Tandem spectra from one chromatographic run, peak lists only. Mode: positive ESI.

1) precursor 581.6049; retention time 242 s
strong (>30%): 284.331
medium (5-30%): 184.072

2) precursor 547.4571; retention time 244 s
strong (>30%): 530.351 530.436 547.453
medium (5-30%): 284.336 285.330 417.332 474.285
weak (<5%): 362.154 417.224

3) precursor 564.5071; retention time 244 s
strong (>30%): 284.331 285.335 286.337

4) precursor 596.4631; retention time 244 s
strong (>30%): 284.332
medium (5-30%): 285.336

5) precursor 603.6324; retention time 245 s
strong (>30%): 284.329
medium (5-30%): 603.634

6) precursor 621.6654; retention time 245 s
strong (>30%): 284.332 338.341
medium (5-30%): 621.663

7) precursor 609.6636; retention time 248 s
strong (>30%): 284.332 326.343
medium (5-30%): 609.667

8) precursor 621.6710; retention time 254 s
strong (>30%): 284.331 338.342 621.665
medium (5-30%): 285.332

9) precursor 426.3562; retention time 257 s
strong (>30%): 339.347 426.362
medium (5-30%): 88.113 284.334 320.302 337.333 338.338 338.356 345.353 368.353 385.243 391.357 408.379 408.417 409.286 409.362 409.395 409.417
weak (<5%): 59.064 95.083 135.118 322.315 355.332 366.387 368.385 391.401 392.359 409.317

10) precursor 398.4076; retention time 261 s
strong (>30%): 340.356 398.410
medium (5-30%): 59.063 128.073 345.345 357.146 380.387 381.365
weak (<5%): 88.117 310.350 338.342 339.347 342.341 363.323 380.411 380.435 381.331 381.391

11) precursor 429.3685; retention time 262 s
strong (>30%): 429.372
medium (5-30%): 370.306 383.334 388.312
weak (<5%): 59.063 83.087 88.112 132.041 132.135 145.100 147.121 175.114 231.177 269.144 309.176 320.286 348.291 353.352 411.352 411.368 411.392 412.344 412.391

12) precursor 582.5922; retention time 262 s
strong (>30%): 495.490
medium (5-30%): 270.318 284.326 285.333 477.485 478.454 564.420
weak (<5%): 302.133 495.452 565.331

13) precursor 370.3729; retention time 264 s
strong (>30%): 352.355 370.378
medium (5-30%): 59.063 310.344 312.327 352.390 353.342
weak (<5%): 282.313 314.348 335.290 352.317

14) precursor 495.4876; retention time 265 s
strong (>30%): 413.265 495.487
medium (5-30%): 349.332 436.315 477.226 477.473 478.448
weak (<5%): 308.331 348.326 376.304 434.452 437.415

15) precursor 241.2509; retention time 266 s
strong (>30%): 98.976 140.003 180.976
medium (5-30%): 54.989 55.058 71.956 154.098 159.001 159.032 181.033 200.022 241.254
weak (<5%): 69.076 127.084

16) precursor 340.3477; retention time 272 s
strong (>30%): 340.345
medium (5-30%): 254.284 298.311 305.313 323.323
weak (<5%): 57.073 69.072 83.087 98.106 136.120 270.313 280.300 284.292 322.320

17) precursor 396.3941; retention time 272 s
strong (>30%): 59.063 338.344 396.395

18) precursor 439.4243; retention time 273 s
strong (>30%): 102.092 338.344 439.427
medium (5-30%): 102.129 321.316 352.354 422.393
weak (<5%): 60.047 303.307 326.333 405.378 421.422

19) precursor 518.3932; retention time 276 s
strong (>30%): 361.193 417.254 473.318
medium (5-30%): 249.066 305.130

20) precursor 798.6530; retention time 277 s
strong (>30%): 326.342 798.654
medium (5-30%): 417.255 473.319
weak (<5%): 361.192

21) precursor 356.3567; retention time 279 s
strong (>30%): 339.346 356.355
medium (5-30%): 59.062 304.307 322.319 338.345
weak (<5%): 298.311

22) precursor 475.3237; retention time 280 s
strong (>30%): 363.201 419.261 475.327
medium (5-30%): 250.072 306.134 307.138 362.198 418.259
weak (<5%): 249.064 251.072 305.129 361.194 417.258

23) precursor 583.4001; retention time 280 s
strong (>30%): 111.092 583.404
medium (5-30%): 270.321 271.310 271.318 272.320 285.336 312.316

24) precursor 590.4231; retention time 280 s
strong (>30%): 149.023 205.086 279.160
medium (5-30%): 118.124 312.329
weak (<5%): 118.041 573.402

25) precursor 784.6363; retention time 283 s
strong (>30%): 473.318 784.626
medium (5-30%): 312.364 361.193 417.251

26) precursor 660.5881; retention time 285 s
strong (>30%): 270.315

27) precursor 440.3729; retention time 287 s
strong (>30%): 440.371
medium (5-30%): 352.361 353.360
weak (<5%): 85.070 170.076 252.258 252.274 268.299 310.312 338.303 338.386 352.349 356.320 382.405 422.434 423.237

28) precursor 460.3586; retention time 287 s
strong (>30%): 159.064 348.189 372.321 383.319 443.388
medium (5-30%): 121.103 123.118 270.272 270.295 291.105 291.122 292.115 302.133 302.151 347.184 347.197 383.302 386.349 404.263 425.342 425.376 442.365 443.266 443.332
weak (<5%): 235.050

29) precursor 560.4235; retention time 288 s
strong (>30%): 560.423
medium (5-30%): 88.112 502.425
weak (<5%): 282.309 312.333 338.340 442.367 456.396 484.424

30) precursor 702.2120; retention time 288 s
strong (>30%): 429.092 702.213
medium (5-30%): 207.035 223.063 281.050 297.073 341.016 355.070 371.101 445.123 667.176
weak (<5%): 266.992 267.006 281.042 281.058 284.324 297.102 312.335 315.095 324.993 463.142 519.128 643.295 667.153 667.193 667.222 685.192 685.507

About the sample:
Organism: Mus musculus
Strain: C57BL/6
Time: 24 weeks of age
Material: dorsal root ganglia
Treatment: high-fat diet
Dataset: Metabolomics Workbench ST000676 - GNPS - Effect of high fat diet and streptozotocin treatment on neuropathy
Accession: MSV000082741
